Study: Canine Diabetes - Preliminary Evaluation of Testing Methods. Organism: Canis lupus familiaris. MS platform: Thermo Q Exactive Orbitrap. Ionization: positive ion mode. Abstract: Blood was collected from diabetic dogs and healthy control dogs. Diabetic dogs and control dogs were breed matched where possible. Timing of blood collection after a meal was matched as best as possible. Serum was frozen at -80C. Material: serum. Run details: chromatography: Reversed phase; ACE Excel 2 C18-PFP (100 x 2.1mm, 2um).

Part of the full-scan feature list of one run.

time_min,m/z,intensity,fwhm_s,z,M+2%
2.22,146.0809,7.4e5,4,-,-
2.22,143.1179,2.3e5,10,-,-
2.22,221.0915,2.8e5,3,-,-
2.23,160.1330,5.3e5,5,1,-
2.23,74.0601,1.7e5,15,-,-
2.23,100.0392,1.9e5,16,-,-
2.24,120.0203,9.1e5,3,-,-
2.24,213.9790,2.1e5,3,-,-
2.24,198.0073,2.0e5,3,-,-
2.25,117.5178,1.1e6,3,-,-
2.25,108.5125,9.0e5,3,-,-
2.25,174.9911,4.0e5,3,-,-
2.25,119.0338,3.4e5,4,1,-
2.25,105.0367,2.3e5,3,-,-
2.25,129.0258,5.5e5,3,-,-
2.25,202.9858,2.7e5,3,-,-
2.25,141.0155,2.3e5,3,-,-
2.25,147.0125,2.1e5,2,-,-
2.25,218.9580,1.8e5,3,-,-
2.26,487.1777,4.9e5,2,1,-
2.27,140.0229,4.7e5,2,-,-
2.27,84.0808,2.0e5,4,-,-
2.28,113.0708,2.3e5,4,1,-
2.29,266.0740,7.6e5,4,1,-
2.29,105.0546,5.9e5,4,1,-
2.29,113.0309,1.2e6,4,-,-
2.29,101.5229,7.1e5,4,-,-
2.29,144.5411,5.1e5,3,-,-
2.29,124.0279,1.5e5,3,-,-
2.29,87.0441,7.8e5,4,1,-
2.29,204.9790,6.8e5,4,1,3
2.29,153.0631,2.4e5,3,-,-
2.29,176.0514,2.3e5,2,2,-
2.30,207.0171,7.2e5,3,1,-
2.30,122.5379,2.6e5,4,-,-
2.30,149.0183,2.4e5,4,-,-
2.30,184.0277,1.9e5,4,-,-
2.30,142.0384,1.8e5,2,-,-
2.30,167.0290,1.6e5,4,-,-
2.30,97.9913,1.5e5,13,-,-
2.34,147.0761,5.5e5,4,-,-
2.35,129.0657,3.7e5,4,-,-
2.37,166.9860,1.6e5,14,-,-
2.38,157.9736,2.3e5,81,-,-
2.38,161.9689,1.7e5,75,-,-
2.38,83.0216,3.0e5,10,-,-
2.39,120.0236,3.5e5,10,-,-
2.42,203.1386,6.0e5,3,1,-
2.42,83.0216,2.8e5,1,-,-
2.42,164.9479,1.9e5,64,-,-
2.42,160.0965,1.6e5,3,-,-
2.42,212.1024,1.5e5,3,-,-
2.43,97.0284,1.9e5,17,-,-
2.45,83.0603,7.9e5,2,-,-
2.45,96.1591,7.9e5,2,1,-
2.45,140.1515,2.2e5,3,-,-
2.45,164.1469,1.5e5,2,-,-
2.46,203.0518,6.5e5,1,-,-
2.46,146.0443,1.8e5,5,-,-
2.46,73.0281,2.0e5,1,-,-
2.46,126.9896,1.8e5,299,-,-
2.46,139.1278,1.6e5,3,-,-
2.46,216.0537,8.5e5,6,-,-
2.46,347.1480,3.1e5,4,-,-
2.46,85.0284,2.4e5,6,-,-
2.47,81.5206,8.2e5,11,-,-
2.47,137.1183,6.4e5,4,-,-
2.47,176.0657,5.7e5,4,-,-
2.47,263.1957,4.2e5,3,-,-
2.47,432.2371,3.2e5,3,-,-
2.47,160.1031,3.1e5,4,-,-
2.47,83.0603,8.5e5,7,-,-
2.48,75.0312,3.6e5,3,-,-
2.48,234.0644,2.3e5,2,-,-
2.48,87.0934,1.9e5,2,-,-
2.48,79.5195,1.7e5,4,-,-
2.48,176.0909,1.6e5,3,-,-
2.49,140.1261,1.7e5,4,-,-
2.49,188.0540,1.1e6,4,-,-
2.49,232.0264,2.9e5,5,-,-
2.49,301.1423,1.7e5,2,-,-
2.49,110.0087,2.0e5,278,-,-
2.49,127.0759,1.8e5,1,-,-
2.50,81.5206,7.7e5,3,-,-
2.51,135.9453,2.7e5,266,-,-
2.51,131.9413,4.0e5,4,-,-
2.53,132.0623,1.2e6,2,-,-
2.53,81.5206,6.5e5,50,-,-
2.55,85.0284,2.4e5,191,-,-
2.56,143.9586,1.7e5,199,-,-
2.56,139.9820,7.4e5,300,-,-
2.56,83.0215,2.3e5,3,-,-
2.59,157.0969,5.3e5,4,1,-
2.59,130.0863,4.5e5,5,1,-
2.62,129.0549,1.8e5,122,-,-
2.63,110.0600,2.5e5,6,1,-
2.65,294.1540,2.0e5,5,-,-
2.68,203.0075,2.8e5,4,1,-
2.68,226.0834,2.4e5,4,1,-
2.75,113.1073,1.6e5,6,-,-
2.76,113.0345,1.6e5,5,-,-
2.82,169.0604,2.8e5,5,1,-
2.82,126.0660,1.2e6,4,1,-
2.82,280.0897,1.9e5,5,-,-
2.83,121.0396,6.8e5,4,1,-
2.83,158.1537,1.7e5,6,-,-
2.87,116.1069,4.0e5,6,1,-
2.91,114.0549,9.4e5,5,1,-
2.93,294.1540,3.4e5,5,-,-
2.93,127.0388,2.8e5,203,-,-
2.95,129.0657,9.3e5,4,1,-
2.95,188.1278,1.9e5,5,1,-
3.00,194.0842,4.4e5,4,1,-
3.00,151.0389,1.1e6,4,1,-
3.00,133.5203,1.8e5,4,-,-
3.09,185.0917,1.7e5,5,-,-
3.11,156.0653,1.9e5,5,1,-
3.14,131.0701,2.0e5,10,-,-
3.14,214.1181,4.4e5,5,1,-
3.15,113.0596,5.5e5,10,1,3
3.16,153.0519,5.0e5,7,1,-
3.16,171.1488,2.2e5,306,-,-
3.30,194.0842,5.1e5,5,1,-
3.30,157.9736,2.2e5,201,-,-
3.32,162.0071,2.0e5,193,-,-
3.32,186.9805,2.2e5,213,-,-
3.34,171.0747,6.7e5,4,1,-
3.34,266.0329,5.7e5,5,1,-
3.34,119.0490,4.7e5,4,1,-
3.34,147.0438,4.7e5,4,1,-
3.34,220.0366,2.7e5,3,-,-
3.34,210.0830,3.4e5,3,-,-
3.34,282.0050,1.7e5,4,1,-
3.35,142.0955,3.7e5,4,-,-
3.35,107.0487,2.5e5,5,-,-
3.35,97.0284,2.1e5,125,-,-
3.35,123.0439,1.2e6,5,-,-
3.35,189.1043,2.8e5,4,-,-
3.35,363.1540,1.9e5,3,-,-
3.35,184.0859,7.3e5,5,1,-
3.36,83.0604,7.8e5,7,1,-
3.38,118.9425,1.2e6,274,-,-
3.42,146.0809,2.3e5,8,1,-
3.42,187.0395,2.3e5,4,1,-
3.48,156.0419,2.0e5,89,-,-
3.49,192.1590,1.8e5,9,1,-
3.53,148.0965,2.5e5,6,1,-
3.54,175.0396,2.3e5,4,-,-
3.54,105.0032,2.6e5,126,-,-
3.59,282.1190,5.8e5,5,1,-
3.68,204.1338,1.1e6,5,-,-
3.76,144.0653,3.1e5,7,1,-
3.78,221.0916,3.2e5,5,1,-
3.87,136.9530,1.0e6,191,-,-
3.89,204.1338,3.3e5,6,1,-
3.97,176.0737,1.6e5,6,-,-
4.02,148.0966,5.0e5,6,1,-
4.02,102.0913,1.6e5,23,-,-
4.03,141.0519,3.0e5,5,1,-
4.11,126.0660,7.5e5,5,1,-
4.11,242.1129,4.2e5,5,1,-
4.11,287.9842,4.3e5,13,1,6
4.12,264.9683,5.5e5,13,-,-
4.12,234.9642,2.0e5,15,-,-
4.12,292.9631,1.6e5,13,1,-
4.14,326.9724,1.9e5,13,1,-
4.15,246.9576,1.6e5,12,-,-
4.16,121.0719,2.3e5,138,-,-
4.17,269.9736,2.1e5,12,-,-
4.21,151.0963,5.0e5,6,1,-
4.21,168.1227,1.7e5,5,-,-
4.21,173.0781,1.1e6,6,1,-
4.21,196.1539,1.9e5,6,-,-
4.23,155.0812,3.0e5,7,-,-
4.39,152.9972,2.4e5,187,-,-
4.47,226.1045,1.7e5,9,-,-
4.47,206.1275,1.6e5,8,-,-
4.48,106.9919,2.5e5,191,-,-
4.58,161.9689,1.8e5,197,-,-
4.62,79.5195,1.6e5,157,-,-
4.65,115.0390,3.3e5,9,1,-
4.66,173.0431,5.1e5,7,1,-
4.66,151.0612,4.8e5,7,-,-
4.70,99.0033,3.8e5,191,-,-
4.71,125.0024,2.8e5,190,-,-
4.79,128.0191,4.8e5,279,-,-
4.81,144.0653,2.6e5,11,1,-
4.85,97.0076,1.8e5,189,-,-
4.91,145.1333,1.6e5,15,-,-
4.97,101.0790,2.4e5,14,-,-
4.99,134.9867,2.7e5,191,-,-
5.01,126.9980,4.4e5,234,-,-
5.01,164.9479,2.2e5,189,-,-
5.01,130.9651,9.5e5,200,-,-
5.02,116.9661,5.5e5,248,-,-
5.17,144.9919,2.0e5,216,-,-
5.20,162.1121,5.0e5,7,1,-
5.21,83.0216,4.5e5,91,-,-
5.22,166.9861,2.9e5,181,-,-
5.28,105.0032,3.1e5,119,-,-
